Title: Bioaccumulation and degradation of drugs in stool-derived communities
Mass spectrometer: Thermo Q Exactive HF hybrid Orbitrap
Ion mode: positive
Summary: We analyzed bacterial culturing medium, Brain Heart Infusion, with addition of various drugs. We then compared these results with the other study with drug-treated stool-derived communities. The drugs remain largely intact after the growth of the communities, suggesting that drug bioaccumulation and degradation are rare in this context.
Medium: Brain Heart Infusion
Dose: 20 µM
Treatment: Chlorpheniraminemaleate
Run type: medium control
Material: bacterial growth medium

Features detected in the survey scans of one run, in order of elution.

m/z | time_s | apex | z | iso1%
125.0711 | 22 | 2.1e6 | - | -
589.3969 | 22 | 2.1e6 | 1 | 37
199.1886 | 22 | 1.1e6 | - | -
188.9786 | 22 | 1.0e6 | - | -
129.9587 | 22 | 7.3e5 | - | -
610.1841 | 22 | 5.4e5 | - | -
207.1241 | 22 | 5.3e5 | - | -
89.0601 | 22 | 5.1e5 | - | -
663.4536 | 22 | 4.1e5 | - | -
628.5511 | 22 | 3.9e5 | - | -
419.3153 | 22 | 3.4e5 | - | -
140.9958 | 22 | 2.5e6 | - | -
141.9834 | 22 | 1.9e6 | - | -
194.1540 | 22 | 1.7e6 | 1 | 15
70.0656 | 22 | 5.5e5 | - | -
160.9644 | 22 | 4.2e5 | - | -
654.3319 | 22 | 3.5e5 | - | -
449.8141 | 22 | 3.4e5 | - | -
166.0975 | 23 | 1.6e6 | 1 | 10
201.9910 | 23 | 8.7e5 | - | -
341.9238 | 23 | 5.1e5 | - | -
660.5772 | 23 | 4.9e5 | 1 | 39
87.0445 | 23 | 1.6e6 | - | -
205.1435 | 23 | 1.4e6 | - | -
477.3651 | 23 | 1.3e6 | - | -
358.2013 | 23 | 1.2e6 | - | -
605.3917 | 23 | 6.7e5 | - | -
222.1699 | 23 | 6.3e5 | - | -
158.1540 | 23 | 5.4e5 | - | -
183.0316 | 23 | 4.8e5 | - | -
569.4059 | 23 | 3.6e6 | 1 | 42
351.2353 | 23 | 2.1e6 | 1 | 24
338.3418 | 23 | 1.6e6 | - | -
220.1696 | 23 | 1.1e6 | - | -
228.0074 | 23 | 5.8e5 | - | -
188.1282 | 23 | 5.5e5 | - | -
226.1802 | 23 | 5.5e5 | - | -
384.3473 | 23 | 4.9e5 | - | -
230.1751 | 23 | 4.7e5 | - | -
393.2199 | 23 | 4.1e5 | - | -
213.1482 | 23 | 4.0e5 | - | -
181.0145 | 23 | 4.0e5 | - | -
225.1485 | 23 | 3.6e5 | - | -
559.1654 | 24 | 2.6e6 | 1 | 35
600.1920 | 24 | 2.4e6 | 1 | 40
130.0500 | 24 | 2.0e6 | - | -
454.2617 | 24 | 1.8e6 | - | -
213.1387 | 24 | 1.6e6 | - | -
500.2672 | 24 | 1.6e6 | - | -
248.1477 | 24 | 1.5e6 | - | -
217.1072 | 24 | 8.5e5 | - | -
380.3373 | 24 | 7.7e5 | - | -
165.1387 | 24 | 6.4e5 | - | -
239.1278 | 24 | 4.3e5 | - | -
220.1332 | 24 | 3.4e5 | - | -
163.0754 | 24 | 3.3e5 | - | -
234.1322 | 24 | 2.5e6 | - | -
172.9564 | 24 | 2.5e6 | - | -
369.2460 | 24 | 2.0e6 | 1 | 19
472.2358 | 24 | 1.5e6 | - | -
250.1647 | 24 | 1.5e6 | - | -
135.0918 | 24 | 1.4e6 | - | -
359.3157 | 24 | 1.3e6 | - | -
226.0121 | 24 | 1.1e6 | - | -
188.0005 | 24 | 8.9e5 | - | -
178.1226 | 24 | 8.9e5 | - | -
147.1128 | 24 | 8.4e5 | - | -
174.9533 | 24 | 8.4e5 | - | -
64.0163 | 24 | 7.9e5 | - | -
175.1191 | 24 | 7.8e5 | - | -
213.9829 | 24 | 7.2e5 | - | -
592.3899 | 24 | 6.9e5 | - | -
199.9753 | 24 | 5.1e5 | - | -
641.2699 | 24 | 4.8e5 | - | -
639.2716 | 24 | 4.4e5 | - | -
531.1340 | 25 | 4.2e6 | 1 | 30
355.2844 | 25 | 3.9e6 | - | -
572.1607 | 25 | 3.6e6 | 1 | 29
331.2844 | 25 | 3.0e6 | 1 | 20
373.2950 | 25 | 2.8e6 | - | -
426.2302 | 25 | 2.3e6 | 1 | 25
401.2405 | 25 | 2.1e6 | - | -
348.3109 | 25 | 1.3e6 | - | -
391.2920 | 25 | 1.2e6 | - | -
313.2736 | 25 | 6.2e5 | - | -
376.3421 | 25 | 5.8e5 | - | -
474.2363 | 25 | 5.1e5 | - | -
529.1386 | 25 | 4.2e5 | - | -
570.1653 | 25 | 3.5e5 | - | -
311.1853 | 25 | 3.1e6 | - | -
345.2637 | 25 | 3.1e6 | - | -
119.0857 | 25 | 2.3e6 | - | -
229.1336 | 25 | 1.4e6 | - | -
164.1071 | 25 | 1.1e6 | - | -
150.0914 | 25 | 9.8e5 | - | -
262.0746 | 25 | 7.6e5 | - | -
91.0546 | 25 | 6.2e5 | - | -
260.1494 | 25 | 4.9e5 | - | -
186.1488 | 25 | 4.5e5 | - | -
255.1592 | 25 | 4.4e5 | - | -
135.0806 | 25 | 4.3e5 | - | -
334.1861 | 25 | 3.5e5 | - | -
138.0914 | 25 | 3.3e6 | - | -
151.0754 | 25 | 2.8e6 | - | -
184.1333 | 25 | 1.9e6 | - | -
218.1176 | 25 | 1.5e6 | - | -
251.1855 | 25 | 1.4e6 | - | -
242.2843 | 25 | 1.4e6 | - | -
133.0649 | 25 | 1.3e6 | - | -
146.0601 | 25 | 1.2e6 | - | -
169.9773 | 25 | 1.0e6 | - | -
105.0702 | 25 | 1.0e6 | - | -
149.1173 | 25 | 9.0e5 | - | -
97.0651 | 25 | 8.9e5 | - | -
174.0913 | 25 | 8.9e5 | - | -
242.1386 | 25 | 8.7e5 | - | -
198.1126 | 25 | 8.4e5 | - | -
236.1281 | 25 | 7.9e5 | - | -
243.1493 | 25 | 7.9e5 | - | -
148.0757 | 25 | 6.7e5 | - | -
228.1959 | 25 | 6.6e5 | - | -
240.1230 | 25 | 5.9e5 | - | -
246.1701 | 25 | 5.4e5 | - | -
95.0859 | 25 | 5.4e5 | - | -
194.0813 | 25 | 5.1e5 | - | -
183.0288 | 25 | 5.1e5 | - | -
308.1970 | 25 | 4.8e5 | - | -
162.0914 | 25 | 4.4e5 | - | -
246.1126 | 25 | 4.2e5 | - | -
206.1176 | 25 | 3.5e5 | - | -
262.1554 | 25 | 3.3e5 | - | -
193.1700 | 26 | 4.3e6 | - | -
227.1754 | 26 | 4.1e6 | - | -
181.1335 | 26 | 4.0e6 | - | -
200.9958 | 26 | 3.9e6 | - | -
231.1128 | 26 | 3.5e6 | 1 | 19
213.1598 | 26 | 3.4e6 | - | -
116.1436 | 26 | 3.3e6 | - | -
111.0205 | 26 | 3.1e6 | - | -
231.0934 | 26 | 3.0e6 | 1 | 24
210.1125 | 26 | 2.8e6 | - | -
207.1856 | 26 | 2.7e6 | - | -
275.1310 | 26 | 2.6e6 | - | -
224.0117 | 26 | 2.6e6 | - | -
430.2006 | 26 | 2.5e6 | - | -
359.8188 | 26 | 2.4e6 | - | -
207.1129 | 26 | 2.4e6 | - | -
181.9883 | 26 | 2.2e6 | - | -
393.1219 | 26 | 2.1e6 | - | -
274.2741 | 26 | 2.1e6 | - | -
223.9884 | 26 | 2.1e6 | - | -
110.5221 | 26 | 2.0e6 | - | -
138.0550 | 26 | 1.9e6 | - | -
368.1269 | 26 | 1.9e6 | - | -
122.0717 | 26 | 1.9e6 | - | -
166.0975 | 26 | 1.9e6 | - | -
193.1336 | 26 | 1.9e6 | - | -
97.5147 | 26 | 1.8e6 | - | -
356.2544 | 26 | 1.8e6 | - | -
179.1543 | 26 | 1.7e6 | - | -
170.1176 | 26 | 1.7e6 | - | -
178.0863 | 26 | 1.7e6 | - | -
342.1813 | 26 | 1.7e6 | - | -
95.0607 | 26 | 1.7e6 | - | -
179.1179 | 26 | 1.6e6 | - | -
256.1593 | 26 | 1.6e6 | - | -
65.0061 | 26 | 1.6e6 | - | -
230.1175 | 26 | 1.6e6 | - | -
102.0553 | 26 | 1.6e6 | - | -
102.0916 | 26 | 1.5e6 | - | -
168.1020 | 26 | 1.5e6 | - | -
422.3477 | 26 | 1.4e6 | - | -
196.1333 | 26 | 1.4e6 | - | -
140.0706 | 26 | 1.4e6 | - | -
130.1591 | 26 | 1.4e6 | - | -
194.1176 | 26 | 1.4e6 | - | -
241.1699 | 26 | 1.3e6 | - | -
195.1493 | 26 | 1.3e6 | - | -
166.1227 | 26 | 1.3e6 | - | -
253.1547 | 26 | 1.2e6 | - | -
136.0758 | 26 | 1.2e6 | - | -
219.1128 | 26 | 1.2e6 | - | -
267.1704 | 26 | 1.2e6 | - | -
305.2185 | 26 | 1.2e6 | - | -
112.0182 | 26 | 1.2e6 | - | -
227.1543 | 26 | 1.2e6 | - | -
183.1492 | 26 | 1.2e6 | - | -
196.0969 | 26 | 1.1e6 | - | -
453.3070 | 26 | 1.1e6 | - | -
450.3792 | 26 | 1.1e6 | - | -
190.0862 | 26 | 1.1e6 | - | -
209.1285 | 26 | 1.1e6 | - | -
241.0969 | 26 | 1.1e6 | - | -
135.0839 | 26 | 1.0e6 | - | -
182.1176 | 26 | 1.0e6 | - | -
219.1744 | 26 | 1.0e6 | - | -
311.0687 | 26 | 9.8e5 | - | -
173.0921 | 26 | 9.8e5 | - | -
223.1442 | 26 | 9.3e5 | - | -
135.1016 | 26 | 8.9e5 | - | -
215.1178 | 26 | 8.8e5 | - | -
201.1022 | 26 | 8.8e5 | - | -
182.9948 | 26 | 8.6e5 | - | -
202.1439 | 26 | 8.5e5 | - | -
301.1759 | 26 | 8.1e5 | - | -
148.0605 | 26 | 7.5e5 | - | -
191.1179 | 26 | 7.4e5 | - | -
221.1286 | 26 | 7.4e5 | - | -
208.0970 | 26 | 7.3e5 | - | -
317.2076 | 26 | 7.1e5 | - | -
257.1284 | 26 | 7.0e5 | - | -
336.2018 | 26 | 6.9e5 | - | -
290.1596 | 26 | 6.7e5 | - | -
235.1077 | 26 | 6.7e5 | - | -
224.1281 | 26 | 6.7e5 | - | -
183.1016 | 26 | 6.4e5 | - | -
169.1335 | 26 | 6.3e5 | - | -
115.0756 | 26 | 6.3e5 | - | -
193.0973 | 26 | 6.2e5 | - | -
77.9993 | 26 | 6.2e5 | - | -
212.1416 | 26 | 6.1e5 | - | -
208.1332 | 26 | 6.0e5 | - | -
271.2017 | 26 | 6.0e5 | - | -
177.1022 | 26 | 6.0e5 | - | -
262.1641 | 26 | 5.9e5 | - | -
206.0812 | 26 | 5.8e5 | - | -
237.1597 | 26 | 5.7e5 | - | -
176.0706 | 26 | 5.4e5 | - | -
141.0658 | 26 | 5.1e5 | - | -
128.1071 | 26 | 5.0e5 | - | -
253.1912 | 26 | 4.8e5 | - | -
236.1393 | 26 | 4.7e5 | - | -
234.1125 | 26 | 4.7e5 | - | -
186.0913 | 26 | 4.6e5 | - | -
212.1282 | 26 | 4.6e5 | - | -
141.0910 | 26 | 4.3e5 | - | -
205.0172 | 26 | 4.3e5 | - | -
154.1227 | 26 | 4.3e5 | - | -
152.9949 | 26 | 4.2e5 | - | -
101.0600 | 26 | 4.0e5 | - | -
196.0480 | 26 | 4.0e5 | - | -
283.1651 | 26 | 3.9e5 | - | -
205.0972 | 26 | 3.8e5 | - | -
181.9931 | 26 | 3.7e5 | - | -
124.0395 | 26 | 3.6e5 | - | -
218.1023 | 26 | 3.6e5 | - | -
163.0867 | 26 | 3.6e5 | - | -
251.1390 | 26 | 3.4e5 | - | -
386.0800 | 26 | 3.1e6 | 1 | 23
326.9201 | 26 | 3.0e6 | - | -
433.8191 | 26 | 2.1e6 | - | -
354.1114 | 26 | 2.0e6 | - | -
285.8935 | 26 | 1.8e6 | - | -
261.1599 | 26 | 1.7e6 | - | -
158.0812 | 26 | 1.6e6 | - | -
405.8243 | 26 | 1.4e6 | - | -
246.8623 | 26 | 1.4e6 | - | -
287.1965 | 26 | 1.4e6 | - | -
332.9110 | 26 | 1.2e6 | - | -
327.9182 | 26 | 1.1e6 | - | -
301.2122 | 26 | 1.0e6 | - | -
532.0101 | 26 | 1.0e6 | - | -
384.2129 | 26 | 9.8e5 | - | -
340.2233 | 26 | 8.5e5 | - | -
303.9041 | 26 | 8.3e5 | - | -
407.8243 | 26 | 8.2e5 | - | -
361.0847 | 26 | 8.2e5 | - | -
83.0608 | 26 | 7.9e5 | - | -
61.2815 | 26 | 7.7e5 | - | -
186.1126 | 26 | 7.4e5 | - | -
247.1438 | 26 | 7.4e5 | - | -
286.8919 | 26 | 7.3e5 | - | -
122.0602 | 26 | 7.2e5 | - | -
307.8998 | 26 | 7.1e5 | - | -
427.1066 | 26 | 6.8e5 | - | -
120.0657 | 26 | 6.6e5 | - | -
237.1234 | 26 | 6.2e5 | - | -
160.0969 | 26 | 5.8e5 | - | -
175.0866 | 26 | 5.7e5 | - | -
170.0812 | 26 | 5.6e5 | - | -
230.1398 | 26 | 5.3e5 | - | -
234.1601 | 26 | 4.8e5 | - | -
142.1227 | 26 | 4.6e5 | - | -
161.0709 | 26 | 3.9e5 | - | -
183.1128 | 26 | 2.8e6 | - | -
146.0812 | 26 | 6.9e5 | - | -
160.0758 | 26 | 5.9e5 | - | -
169.0608 | 26 | 5.3e5 | - | -
384.0643 | 26 | 4.3e5 | - | -
284.1394 | 27 | 4.1e6 | 1 | 22
107.0528 | 27 | 8.7e5 | - | -
91.0216 | 27 | 8.2e5 | - | -
126.0551 | 27 | 6.5e5 | - | -
306.1213 | 27 | 6.1e5 | - | -
119.0606 | 27 | 4.1e5 | - | -
515.9825 | 27 | 4.0e5 | - | -
410.1711 | 27 | 3.9e5 | - | -
149.0234 | 27 | 3.7e5 | - | -
326.0469 | 27 | 3.6e5 | - | -
354.9321 | 27 | 3.5e5 | - | -
133.0762 | 27 | 1.8e6 | - | -
370.0519 | 27 | 1.6e6 | 1 | 22
124.0759 | 27 | 1.6e6 | - | -
108.0811 | 27 | 1.2e6 | - | -
192.1132 | 27 | 8.0e5 | - | -
300.1707 | 27 | 7.9e5 | - | -
171.1492 | 27 | 7.9e5 | - | -
127.0868 | 27 | 6.0e5 | - | -
202.1228 | 27 | 5.4e5 | - | -
267.1107 | 27 | 4.9e5 | - | -
189.1022 | 27 | 4.8e5 | - | -
188.0931 | 28 | 2.9e6 | 1 | 9
220.1445 | 28 | 2.6e6 | 1 | 14
96.0447 | 28 | 2.2e6 | - | -
151.0866 | 28 | 1.6e6 | - | -
188.0741 | 28 | 1.6e6 | - | -
130.0864 | 28 | 1.1e6 | - | -
192.1020 | 28 | 9.3e5 | - | -
318.8867 | 28 | 5.4e5 | - | -
268.0506 | 28 | 5.1e5 | - | -
358.1762 | 28 | 4.9e5 | - | -
336.0845 | 28 | 4.5e5 | - | -
215.1390 | 28 | 4.3e5 | - | -
86.0968 | 28 | 4.5e6 | - | -
162.0662 | 28 | 4.3e6 | 1 | 8
90.0553 | 28 | 3.2e6 | - | -
128.0708 | 28 | 2.3e6 | - | -
201.9911 | 28 | 1.1e6 | - | -
379.1065 | 28 | 1.0e6 | - | -
140.1071 | 28 | 1.0e6 | - | -
198.1241 | 28 | 7.1e5 | - | -
104.0709 | 28 | 6.6e5 | - | -
286.1551 | 28 | 5.8e5 | - | -
64.0163 | 28 | 4.3e5 | - | -
360.0229 | 28 | 3.7e5 | - | -
281.0220 | 28 | 3.0e6 | - | -
239.9954 | 28 | 2.4e6 | - | -
385.9258 | 28 | 2.0e6 | 1 | 13
120.0446 | 28 | 1.6e6 | - | -
233.1034 | 28 | 1.3e6 | - | -
61.0402 | 28 | 1.3e6 | - | -
201.1235 | 28 | 6.5e5 | - | -
147.0917 | 28 | 6.2e5 | - | -
283.0222 | 28 | 3.8e5 | - | -
255.0765 | 29 | 2.3e6 | - | -
326.0798 | 29 | 2.0e6 | - | -
239.0115 | 29 | 5.3e5 | - | -
367.1064 | 29 | 5.1e5 | - | -
158.1540 | 29 | 4.3e5 | - | -
147.9837 | 29 | 3.5e5 | - | -
315.1915 | 29 | 9.2e5 | - | -
228.1231 | 29 | 7.4e5 | - | -
121.9664 | 29 | 3.8e5 | - | -
354.2388 | 30 | 1.2e6 | - | -
327.1914 | 30 | 9.1e5 | - | -
269.1495 | 30 | 3.6e5 | - | -
155.9743 | 30 | 1.5e6 | - | -
301.1757 | 30 | 1.5e6 | - | -
216.1594 | 30 | 6.2e5 | - | -
342.9313 | 30 | 5.1e5 | - | -
442.9838 | 30 | 4.8e5 | - | -
207.1242 | 30 | 4.4e5 | - | -
303.0427 | 30 | 1.0e6 | - | -
199.0011 | 30 | 1.0e6 | - | -
340.2231 | 30 | 9.4e5 | - | -
297.0532 | 30 | 8.3e5 | - | -
173.9848 | 30 | 5.4e5 | - | -
156.0656 | 30 | 4.4e5 | - | -
70.0657 | 30 | 4.3e5 | - | -
282.0254 | 30 | 3.7e5 | - | -
262.1074 | 30 | 3.6e5 | - | -
537.5353 | 30 | 3.5e5 | - | -
100.0760 | 31 | 2.8e6 | - | -
89.5071 | 31 | 1.2e6 | - | -
264.1595 | 31 | 5.2e5 | - | -
407.9465 | 31 | 5.0e5 | - | -
214.1441 | 31 | 3.5e5 | - | -
60.0450 | 31 | 4.4e6 | - | -
164.0706 | 31 | 2.4e6 | - | -
111.0204 | 31 | 1.6e6 | - | -
215.0849 | 31 | 9.9e5 | - | -
384.3473 | 31 | 5.5e5 | - | -
124.0871 | 32 | 3.6e6 | 1 | 7
121.0762 | 32 | 1.9e6 | - | -
144.1019 | 32 | 1.8e6 | - | -
155.0815 | 32 | 1.6e6 | - | -
166.0975 | 32 | 1.3e6 | - | -
120.0809 | 32 | 1.2e6 | - | -
287.1601 | 32 | 6.8e5 | - | -
112.0182 | 32 | 6.8e5 | - | -
214.1072 | 32 | 6.3e5 | - | -
326.2075 | 32 | 6.0e5 | - | -
99.5125 | 32 | 3.6e5 | - | -
289.1758 | 32 | 3.4e5 | - | -
257.1859 | 32 | 3.8e6 | 1 | 18
271.2016 | 32 | 1.8e6 | 1 | 17
275.1390 | 32 | 1.3e6 | - | -
133.1053 | 32 | 9.7e5 | - | -
158.1176 | 32 | 9.6e5 | - | -
390.2384 | 32 | 8.4e5 | - | -
